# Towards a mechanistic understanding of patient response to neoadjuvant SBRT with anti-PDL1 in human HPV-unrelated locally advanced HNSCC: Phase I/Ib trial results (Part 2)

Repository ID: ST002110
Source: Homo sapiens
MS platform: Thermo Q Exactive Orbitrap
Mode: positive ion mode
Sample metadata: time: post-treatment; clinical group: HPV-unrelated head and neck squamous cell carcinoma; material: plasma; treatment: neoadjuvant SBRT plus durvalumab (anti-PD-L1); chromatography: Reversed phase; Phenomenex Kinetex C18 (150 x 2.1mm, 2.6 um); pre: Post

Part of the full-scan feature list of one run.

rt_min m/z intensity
0.69 147.029 1.1e7
0.69 137.046 7.5e6
0.69 139.003 6.8e6
0.69 230.990 6.6e6
0.69 229.154 6.5e6
0.69 150.058 4.3e6
0.69 451.006 4.1e6
0.69 130.086 3.8e6
0.69 380.095 3.3e6
0.69 445.181 3.2e6
0.69 388.134 2.9e6
0.69 459.196 2.7e6
0.69 153.066 2.6e6
0.69 366.058 2.5e6
0.69 310.113 2.4e6
0.69 123.044 2.2e6
0.69 324.129 2.1e6
0.69 148.097 2.1e6
0.69 229.118 2.1e6
0.69 252.972 2.0e6
0.69 509.176 2.0e6
0.69 144.102 1.9e6
0.69 102.128 1.8e6
0.69 271.074 1.7e6
0.69 218.138 1.7e6
0.69 564.093 1.5e6
0.69 160.133 1.5e6
0.69 202.118 1.4e6
0.69 133.032 1.3e6
0.69 447.106 1.0e6
0.69 241.154 9.7e5
0.69 159.028 9.3e5
0.69 361.062 9.2e5
0.69 121.966 8.2e5
0.69 192.069 8.1e5
0.69 154.050 7.5e5
0.69 232.154 7.2e5
0.69 474.171 6.8e5
0.69 444.999 6.6e5
0.69 267.058 6.5e5
